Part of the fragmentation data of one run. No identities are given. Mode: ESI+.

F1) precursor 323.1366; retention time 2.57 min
91.0240 93
95.0176 64
97.0376 52
117.0442 56
119.0591 53
120.0557 59
133.0388 54
147.0920 71
149.0735 61
213.1117 77
305.1261 111
307.1408 109
321.1212 102
323.1367 999

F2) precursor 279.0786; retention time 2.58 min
92.0199 279
95.0310 61
108.0170 647
109.0203 35
122.0455 88
123.0530 44
124.0615 999
125.0639 63
155.9892 476
186.0139 291
204.0262 544
205.0277 36
213.0966 215
279.0786 110

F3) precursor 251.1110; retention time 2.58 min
91.0246 55
105.0056 185
105.0436 62
117.0436 49
119.0591 81
121.0411 56
131.0612 84
137.0702 50
142.9907 93
188.9996 621
190.0034 84
232.9931 999
233.9993 92
251.1126 70

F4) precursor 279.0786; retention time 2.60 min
92.0199 288
95.0309 61
108.0170 621
109.0206 36
110.0331 39
122.0455 84
123.0525 32
124.0614 999
125.0644 54
155.9893 442
186.0140 272
204.0261 539
213.0964 196
279.0785 109

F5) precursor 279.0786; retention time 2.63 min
92.0196 320
95.0310 64
108.0168 654
109.0207 38
110.0330 44
122.0455 97
124.0613 999
125.0467 36
125.0637 65
155.9894 416
186.0139 241
204.0258 501
213.0968 189
279.0781 86

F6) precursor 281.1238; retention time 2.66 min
92.0193 318
103.0263 184
108.0167 685
120.0547 999
122.0451 95
124.0618 896
125.0646 87
155.9895 362
186.0144 240
204.0259 432
213.0964 202
279.0794 110
279.1064 70
281.1235 685

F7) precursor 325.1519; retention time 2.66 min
120.0554 109
135.0546 115
140.0486 61
147.0571 74
151.0168 116
161.0756 77
191.0625 72
205.0674 71
209.1006 71
305.1277 76
307.1056 70
307.1385 148
323.1363 433
325.1518 999

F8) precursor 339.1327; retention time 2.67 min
86.0664 247
116.0442 238
120.0546 108
136.0377 219
157.0791 157
163.0525 140
171.0577 103
177.0679 106
183.0953 111
321.1187 229
323.1407 134
337.1154 180
337.1513 281
339.1325 999

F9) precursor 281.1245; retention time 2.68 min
91.0252 79
92.0202 76
93.0399 83
103.0256 143
105.0420 72
108.0167 284
120.0548 999
121.0577 84
124.0613 436
155.9894 177
186.0157 112
204.0263 164
213.0968 103
281.1235 846

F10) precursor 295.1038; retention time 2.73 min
93.0408 151
95.0555 173
119.0605 111
120.0524 125
123.0557 130
129.0453 111
133.0762 137
135.0565 176
157.0770 133
159.0933 113
177.0700 142
251.1153 111
279.1081 193
295.1028 999

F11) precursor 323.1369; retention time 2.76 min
97.0363 99
107.0565 92
123.0530 87
125.0334 93
131.0597 122
133.0765 128
135.0567 87
145.0763 103
149.0743 128
193.0728 92
305.1263 140
307.1426 95
321.1238 115
323.1367 999

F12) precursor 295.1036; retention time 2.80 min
81.0388 55
105.0400 50
109.0371 52
119.0592 45
123.0568 62
133.0399 52
135.0566 49
143.0636 63
157.0798 56
173.0757 50
177.0720 53
233.0975 50
293.1216 63
295.1028 999

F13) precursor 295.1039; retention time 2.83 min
93.0410 146
119.0591 191
131.0596 145
135.0563 169
143.0641 167
145.0795 239
149.0387 217
159.0932 163
175.0559 137
187.0934 160
215.0896 129
277.0932 150
293.1275 156
295.1045 999

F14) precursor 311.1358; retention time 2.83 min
93.0411 143
109.0382 160
131.0616 159
133.0764 140
135.0571 200
147.0582 126
151.0529 158
157.0791 209
159.0589 135
161.0761 132
293.1271 356
309.1199 481
309.1562 339
311.1363 999

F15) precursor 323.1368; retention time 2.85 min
93.0404 92
105.0426 87
107.0581 144
143.0620 98
145.0772 134
149.0743 87
165.0730 135
173.0765 99
229.0702 108
265.0894 88
305.1241 190
307.1418 87
321.1233 120
323.1357 999

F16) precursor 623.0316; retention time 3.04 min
289.9305 71
331.9446 91
351.9527 82
393.9640 218
413.9707 137
415.9652 119
455.9835 189
457.9786 57
475.9909 225
477.9854 341
540.0042 912
541.0070 106
558.0141 293
623.0322 999

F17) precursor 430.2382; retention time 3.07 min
84.0502 39
99.0154 69
102.0631 65
115.0123 130
123.0911 150
159.0436 358
160.0468 35
176.0727 30
216.1063 999
217.1095 130
242.1248 65
430.2382 86

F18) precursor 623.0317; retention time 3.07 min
287.9362 45
289.9326 43
331.9442 95
351.9502 59
393.9637 167
413.9710 116
415.9672 109
455.9820 146
475.9900 156
477.9851 328
540.0032 835
541.0086 98
558.0151 277
623.0319 999

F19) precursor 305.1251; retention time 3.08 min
93.0402 123
107.0594 151
109.0380 200
109.0735 197
111.0529 125
119.0602 154
125.0697 125
131.0609 173
133.0753 133
135.0912 126
143.0616 122
145.0765 142
149.0721 140
305.1253 999

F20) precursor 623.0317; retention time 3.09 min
289.9319 62
331.9441 149
351.9518 102
393.9640 249
413.9710 130
415.9671 139
455.9830 186
457.9786 69
475.9905 196
477.9856 349
540.0040 975
541.0068 108
558.0151 334
623.0314 999

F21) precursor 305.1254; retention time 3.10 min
107.0575 394
119.0593 471
121.0765 364
123.0912 333
125.0704 537
131.0601 382
133.0761 431
135.0565 293
139.0528 318
145.0778 417
149.0723 386
210.1024 302
289.1315 330
305.1227 999

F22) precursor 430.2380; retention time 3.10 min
86.0679 154
102.0632 103
120.0542 132
123.0907 218
125.0350 127
153.0687 112
159.0427 395
177.0708 127
216.1058 999
217.1109 189
427.2241 229
427.2603 167
428.2288 198
428.2648 150

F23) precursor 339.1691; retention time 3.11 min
95.0204 119
99.0148 107
119.0600 108
123.0541 128
133.0772 108
135.0553 115
137.0706 106
145.0772 115
147.0576 111
161.0739 131
165.0685 127
187.0938 101
337.1539 218
339.1691 999

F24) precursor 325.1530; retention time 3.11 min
97.0359 264
105.0431 261
107.0570 317
109.0369 235
119.0586 267
123.0542 242
131.0615 306
133.0765 282
137.0350 292
147.0950 328
165.0688 288
323.1352 360
323.1718 412
325.1521 999

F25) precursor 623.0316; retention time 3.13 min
289.9310 67
331.9447 103
351.9510 63
393.9641 199
413.9714 122
415.9667 118
455.9827 165
457.9805 55
475.9897 175
477.9852 330
540.0040 921
541.0064 95
558.0154 276
623.0312 999

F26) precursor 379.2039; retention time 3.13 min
120.0546 932
147.0573 748
161.0747 668
171.0811 700
173.0758 866
189.1061 565
213.1091 664
231.1244 924
283.1578 734
301.1704 505
343.1773 590
363.1686 997
377.1484 779
379.2006 999

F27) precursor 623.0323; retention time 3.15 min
289.9307 61
307.1395 64
331.9448 97
351.9511 62
393.9646 182
413.9709 132
415.9669 107
455.9829 171
475.9900 203
477.9849 292
540.0043 868
541.0065 91
558.0150 252
623.0320 999

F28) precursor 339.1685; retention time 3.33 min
107.0581 170
109.0363 140
119.0596 191
121.0387 114
121.0758 171
123.0547 112
133.0770 158
135.0560 126
153.0689 147
159.0583 118
159.0949 115
182.0607 156
337.1524 411
339.1678 999

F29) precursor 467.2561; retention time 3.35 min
109.0739 56
125.0342 50
145.0775 52
147.0580 47
149.0729 54
165.0721 46
309.1579 56
403.2059 46
405.2161 52
447.2318 102
449.2462 96
464.2307 85
465.2401 911
467.2574 999

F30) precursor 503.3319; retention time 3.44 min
119.0603 113
121.0754 127
133.0756 190
135.0930 141
145.0790 120
159.0959 167
175.0910 123
203.1261 116
467.3096 118
469.3269 215
485.3197 192
501.2441 139
501.3170 139
503.3329 999

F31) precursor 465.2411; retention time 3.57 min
105.0423 62
107.0583 70
109.0742 71
121.0750 70
133.0766 72
135.0568 60
137.0728 65
139.0512 59
145.0791 58
159.0951 95
161.0740 71
447.2318 66
463.2251 648
465.2418 999

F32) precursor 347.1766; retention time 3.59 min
145.0782 144
159.0593 312
161.0384 360
171.0601 156
173.0758 123
185.0769 105
187.0923 106
201.0732 999
202.0768 102
213.0743 160
219.0844 107
227.0906 362
283.1576 141
329.1649 204

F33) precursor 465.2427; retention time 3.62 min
93.0403 77
107.0583 71
109.0370 66
121.0745 67
133.0768 87
135.0567 80
149.0723 60
159.0957 73
161.0750 76
249.0967 56
447.2310 74
462.2513 62
463.2264 691
465.2425 999

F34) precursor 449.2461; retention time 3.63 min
105.0411 100
121.0759 101
123.0541 97
133.0774 104
145.0797 113
147.0939 91
149.0731 120
157.0792 96
161.1109 92
165.0708 91
199.1323 89
405.2161 103
447.2302 358
449.2451 999

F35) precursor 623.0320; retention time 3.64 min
289.9312 72
331.9451 135
351.9522 70
393.9648 218
413.9730 127
415.9673 142
455.9824 180
475.9913 233
477.9856 365
540.0040 905
541.0088 94
558.0159 311
621.3226 73
623.0327 999

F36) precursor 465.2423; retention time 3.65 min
95.0562 64
133.0766 88
135.0927 67
147.0930 61
151.0514 77
161.0738 90
163.0887 62
165.0697 97
173.1131 60
177.0692 64
183.0955 64
187.0913 60
463.2256 781
465.2415 999

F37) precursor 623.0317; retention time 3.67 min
289.9308 63
331.9441 109
351.9513 89
393.9641 211
413.9711 151
415.9671 142
455.9832 208
475.9899 241
477.9862 382
540.0038 932
541.0076 112
558.0150 329
621.3254 74
623.0316 999

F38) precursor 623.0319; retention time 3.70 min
331.9448 113
351.9530 85
393.9633 227
413.9699 160
415.9665 140
455.9835 184
457.9789 60
475.9907 234
477.9860 336
540.0048 920
541.0073 92
558.0155 271
621.3297 62
623.0319 999

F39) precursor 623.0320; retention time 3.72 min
289.9319 77
331.9440 135
351.9529 82
393.9648 226
413.9716 120
415.9655 158
455.9831 198
475.9908 230
477.9853 389
540.0040 935
541.0081 106
558.0171 317
621.3287 72
623.0325 999

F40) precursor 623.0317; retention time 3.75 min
289.9319 61
331.9449 112
351.9512 78
393.9645 203
413.9706 126
415.9665 121
455.9819 171
475.9897 185
477.9862 330
540.0040 935
541.0054 111
558.0152 301
621.3268 65
623.0319 999

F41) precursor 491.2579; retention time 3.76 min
107.0575 120
119.0595 123
121.0750 118
123.0902 132
133.0766 131
135.0555 130
145.0778 150
149.0726 150
159.0959 140
171.0956 120
488.3411 486
489.2433 622
489.3489 212
491.2569 999

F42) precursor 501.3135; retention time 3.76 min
107.0573 77
109.0743 90
119.0584 82
133.0766 91
145.0772 83
147.0944 88
159.0950 129
173.1124 112
187.1283 80
215.1273 79
483.3033 157
499.2653 150
499.2986 159
501.3183 999

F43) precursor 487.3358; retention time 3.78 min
107.0585 112
109.0374 96
109.0741 115
119.0603 110
133.0775 162
135.0917 93
145.0785 103
147.0939 132
161.1119 101
163.0906 101
173.1131 130
469.3277 163
470.3284 93
487.3385 999

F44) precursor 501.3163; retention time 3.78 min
107.0588 210
119.0592 208
133.0765 348
135.0562 194
135.0925 256
147.0940 217
163.0896 238
173.1131 291
185.1114 212
187.1290 208
483.3061 276
499.2636 373
499.2960 391
501.3157 999

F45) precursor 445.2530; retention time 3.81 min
109.0741 581
113.0696 543
119.0588 705
131.0614 531
133.0769 696
145.0777 740
157.0790 844
161.1098 628
171.0955 550
173.1118 999
177.0701 679
227.1631 639
245.1748 919
273.1721 930

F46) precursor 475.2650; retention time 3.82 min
107.0584 439
109.0732 418
121.0749 502
135.0917 414
147.0580 390
147.0937 471
149.0728 392
159.0957 442
427.2773 630
455.3093 432
473.2482 858
473.2858 642
473.3150 536
475.2627 999

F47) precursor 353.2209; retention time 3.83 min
95.0550 199
107.0580 226
119.0594 183
123.0549 150
133.0770 233
137.0694 156
145.0781 205
149.0716 146
171.0948 156
173.1120 218
271.1586 143
351.1719 278
351.2092 252
353.2199 999

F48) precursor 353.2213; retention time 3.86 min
93.0409 97
95.0563 115
107.0577 75
109.0744 78
119.0591 82
133.0774 112
135.0942 76
143.0611 80
145.0783 103
157.0793 104
159.0975 76
173.1122 94
351.2021 115
353.2228 999

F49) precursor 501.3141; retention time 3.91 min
109.0734 132
121.0766 171
131.0614 129
133.0763 135
135.0922 142
157.0798 144
159.0962 181
161.1102 133
173.1132 245
187.1302 137
483.3072 157
499.2654 238
499.2978 213
501.3178 999

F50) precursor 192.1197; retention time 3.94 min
91.0244 646
109.0366 112
119.0234 999
120.0281 67
192.1202 88

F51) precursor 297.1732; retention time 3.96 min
131.0609 140
145.0782 999
155.0629 119
169.0807 196
181.0817 182
195.0988 596
196.1041 144
209.1142 234
221.1151 156
236.1406 382
237.1477 270
251.1651 232
282.1496 231
297.1736 214

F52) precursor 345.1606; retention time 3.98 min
145.0425 78
155.0631 96
157.0786 173
177.0329 121
197.0773 64
203.0890 162
217.0690 999
218.0727 103
229.0705 107
243.0855 194
253.1437 94
299.1542 97
331.1807 103
345.1622 105

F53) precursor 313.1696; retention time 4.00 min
107.0563 49
131.0609 142
145.0411 132
157.0784 101
159.0585 999
160.0625 122
169.0794 49
185.0763 219
195.0975 48
197.0767 75
211.0945 119
252.1373 127
267.1607 54
313.1688 309

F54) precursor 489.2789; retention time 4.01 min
107.0578 459
109.0738 785
121.0755 532
133.0767 546
145.0774 422
147.0934 471
159.0966 451
173.1116 473
175.0906 440
187.1296 488
487.2283 677
487.2637 922
487.3367 899
489.2719 999

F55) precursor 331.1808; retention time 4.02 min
109.0748 96
119.0591 87
145.0422 107
157.0806 156
159.0587 216
161.0733 87
171.0593 223
188.0629 89
203.0890 999
204.0916 115
215.0893 148
229.1084 164
293.1995 92
331.1809 212

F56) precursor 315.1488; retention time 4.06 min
145.0413 41
145.0778 32
157.0427 82
159.0599 48
171.0603 114
187.0566 999
188.0592 95
197.1144 34
199.0573 163
213.0741 222
227.1272 33
251.1277 34
269.1402 65
315.1491 50

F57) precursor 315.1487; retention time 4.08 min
107.0568 50
145.0420 47
149.0726 63
157.0428 87
159.0601 58
171.0597 113
175.0907 50
187.0561 999
188.0603 76
199.0577 168
213.0735 244
227.1273 49
271.1937 54
315.1485 81

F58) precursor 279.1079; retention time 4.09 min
109.0368 32
129.0453 36
171.0130 43
173.0322 93
201.0289 999
202.0326 147
203.0353 34
219.0414 920
220.0441 99

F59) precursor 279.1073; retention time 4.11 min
154.0552 30
173.0315 144
183.0142 34
201.0287 999
202.0312 120
219.0408 781
220.0431 84

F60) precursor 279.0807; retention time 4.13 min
173.0316 177
201.0287 999
202.0322 118
219.0412 783
220.0444 71
279.0809 906

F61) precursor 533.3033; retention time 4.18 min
107.0572 112
109.0381 108
184.0542 999
231.0843 132
259.1180 98
289.1288 100
331.1407 95
417.2166 120
515.2873 97
530.2745 109
530.3098 125
531.2489 389
531.2883 504
533.3044 646

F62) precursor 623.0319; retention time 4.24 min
289.9335 68
331.9446 119
351.9530 88
393.9648 218
413.9707 131
415.9669 132
455.9840 202
457.9778 67
475.9908 208
477.9859 370
540.0040 906
541.0073 114
558.0156 306
623.0322 999

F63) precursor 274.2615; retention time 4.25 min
70.0321 38
88.0449 85
95.0574 12
102.0631 51
105.0406 12
106.0582 76
109.0738 14
119.0582 14
133.0769 14
212.2219 11
230.2318 41
256.2498 198
257.2518 40
274.2611 999

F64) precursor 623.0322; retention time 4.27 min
289.9304 58
331.9433 89
351.9523 84
393.9639 173
413.9710 126
415.9670 120
455.9833 157
457.9802 58
475.9906 202
477.9847 345
540.0046 838
541.0051 82
558.0159 305
623.0318 999

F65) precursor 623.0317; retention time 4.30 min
289.9315 45
331.9453 91
351.9518 94
393.9643 190
413.9701 134
415.9673 117
455.9839 165
457.9793 51
475.9904 204
477.9848 328
540.0038 878
541.0061 88
558.0155 279
623.0318 999

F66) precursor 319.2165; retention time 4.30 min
109.0734 571
123.0910 493
133.0765 464
145.0792 463
147.0940 669
149.0736 453
151.0890 392
157.0802 397
159.0954 462
199.1290 559
215.1258 348
255.1978 999
273.2070 546
317.1998 605

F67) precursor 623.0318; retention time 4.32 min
289.9312 63
331.9442 117
351.9510 75
393.9638 220
413.9713 147
415.9657 127
455.9824 181
457.9763 64
475.9902 209
477.9853 353
540.0046 867
541.0062 123
558.0161 311
623.0323 999

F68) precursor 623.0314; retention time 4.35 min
289.9316 69
331.9448 117
351.9513 90
393.9635 242
413.9716 168
415.9645 137
455.9844 191
457.9804 56
475.9897 237
477.9850 378
540.0042 989
541.0060 112
558.0155 319
623.0322 999

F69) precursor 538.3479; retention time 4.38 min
86.0660 31
104.0789 150
124.9739 33
184.0541 999
185.0569 53
502.3252 32
520.3370 149
521.3386 59

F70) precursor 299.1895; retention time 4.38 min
105.0416 43
121.0757 43
129.0462 41
130.0533 53
131.0610 101
145.0781 999
146.0820 85
157.0799 38
169.0804 69
171.0960 46
183.0972 45
197.1151 83
284.1627 51
299.1893 381

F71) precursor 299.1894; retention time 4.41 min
105.0418 61
119.0594 48
121.0750 50
131.0590 93
145.0781 999
146.0820 79
155.0623 45
157.0800 59
169.0809 78
171.0961 53
185.1130 44
197.1142 125
284.1649 59
299.1886 286

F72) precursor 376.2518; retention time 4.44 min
125.0466 24
208.1286 64
209.1116 201
210.1132 24
218.1122 72
219.0965 33
274.1791 21
275.1635 114
292.1904 286
293.1754 155
302.1754 271
303.1779 67
358.2414 35
376.2520 999

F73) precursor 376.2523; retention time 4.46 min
126.0299 27
208.1274 53
209.1114 192
210.1148 25
218.1117 69
219.1000 22
275.1638 113
292.1904 296
293.1758 169
294.1776 28
302.1758 330
303.1783 50
358.2385 32
376.2520 999

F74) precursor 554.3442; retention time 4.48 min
104.0788 226
184.0543 999
185.0585 63
312.1136 34
424.2041 222
520.3400 50
536.3296 38
551.3102 32
554.3399 31

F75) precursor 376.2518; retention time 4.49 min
133.0780 40
208.1282 42
209.1118 141
210.1152 73
218.1142 155
245.1400 38
275.1548 58
292.1906 313
293.1765 121
299.1469 35
302.1742 310
358.2393 42
376.2526 999

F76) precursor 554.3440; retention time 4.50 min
104.0792 241
107.0575 86
123.0563 73
147.0943 65
184.0538 999
185.1159 55
312.1088 56
424.2040 199
425.2048 55
426.2090 50
520.3367 87
551.3080 62
552.3190 74
554.3466 53

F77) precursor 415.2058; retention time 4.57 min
107.0579 116
119.0594 999
120.0636 74
133.0403 33
135.0565 155

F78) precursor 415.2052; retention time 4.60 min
105.0404 35
107.0583 146
119.0596 999
120.0633 141
135.0566 127

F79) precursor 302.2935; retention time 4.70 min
88.0451 128
91.0237 77
105.0420 57
107.0573 59
121.0746 68
123.0899 69
131.0623 51
133.0760 76
147.0926 55
255.2002 45
284.2836 147
302.2958 999

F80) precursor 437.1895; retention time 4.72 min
107.0577 77
137.1056 42
157.0800 50
177.1087 49
189.1474 50
211.0794 42
257.1424 41
265.1054 44
303.1054 116
351.1710 96
381.2560 48
406.2529 102
435.2575 62
437.1877 999

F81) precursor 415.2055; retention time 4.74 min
107.0577 138
119.0595 999
120.0620 108
133.0411 61
135.0581 75
268.1422 45
413.2219 47

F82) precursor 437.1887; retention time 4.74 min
81.0381 45
107.0579 72
109.0377 48
159.0925 48
163.0903 43
165.0718 70
173.1149 51
187.0914 47
225.1105 43
305.1043 56
367.1646 50
406.2596 50
435.2664 60
437.1882 999

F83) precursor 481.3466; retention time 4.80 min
81.0382 38
121.0398 29
123.0910 50
149.1121 33
161.0705 33
184.0545 56
479.2720 187
481.3460 999

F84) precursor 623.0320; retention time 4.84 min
289.9313 64
331.9456 124
351.9518 87
393.9637 226
413.9716 134
415.9668 157
455.9836 179
457.9813 50
475.9893 207
477.9860 361
540.0045 934
541.0059 98
558.0165 320
623.0316 999

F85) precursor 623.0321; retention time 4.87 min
289.9326 71
331.9445 96
351.9509 66
393.9640 208
413.9719 132
415.9661 110
455.9833 201
457.9807 64
475.9912 196
477.9851 364
540.0045 985
541.0078 106
558.0167 333
623.0312 999

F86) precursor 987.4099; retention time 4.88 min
183.0792 23
367.1287 30
453.1674 68
471.1807 36
539.2038 70
625.2509 57
643.2550 41
711.2792 51
729.3030 28
797.3262 33
901.3841 28
984.5522 29
985.5674 22
987.4105 999

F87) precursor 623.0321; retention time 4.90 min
289.9319 89
331.9444 139
351.9524 94
393.9639 262
413.9712 156
415.9656 141
455.9830 202
457.9794 75
475.9893 218
477.9860 402
540.0042 984
541.0073 110
558.0139 340
623.0319 999

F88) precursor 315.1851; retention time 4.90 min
129.0450 38
131.0605 98
145.0421 65
147.0577 99
157.0417 77
171.0602 174
187.0923 999
188.0969 87
199.0942 142
209.1141 54
213.1105 144
214.1148 36
227.1275 57
315.1826 102

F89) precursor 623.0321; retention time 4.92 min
289.9318 75
331.9455 146
351.9516 66
393.9635 221
413.9723 134
415.9670 127
455.9833 189
457.9789 64
475.9896 220
477.9855 371
540.0038 924
541.0066 107
558.0154 278
623.0316 999

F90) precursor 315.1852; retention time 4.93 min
131.0611 66
145.0429 80
147.0562 86
157.0429 50
171.0604 121
171.0975 50
187.0927 999
188.0955 91
199.0943 122
209.1157 52
213.1107 171
227.1261 72
251.1661 44
315.1838 123

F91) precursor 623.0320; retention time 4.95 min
289.9315 73
331.9444 134
351.9501 87
393.9636 211
413.9714 148
415.9678 146
455.9838 179
457.9794 64
475.9908 248
477.9860 388
540.0043 999
541.0092 89
558.0154 320
623.0317 964

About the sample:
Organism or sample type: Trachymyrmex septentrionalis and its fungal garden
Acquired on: impact HD
Study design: Extracts of Trachymyrmex septentrionalis fungus gardens were collected on sampling trips in New Jersey (2017) and North Carolina (2019) and profiled by LC-MS/MS. The design is observational, comparing sampling region and garden chamber, with blanks, QC and standards included.
Chamber: top
Material: fungus garden
Extract: dichloromethane:methanol 2:1
Latitude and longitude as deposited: 34.70 N, 78.62 W
Study: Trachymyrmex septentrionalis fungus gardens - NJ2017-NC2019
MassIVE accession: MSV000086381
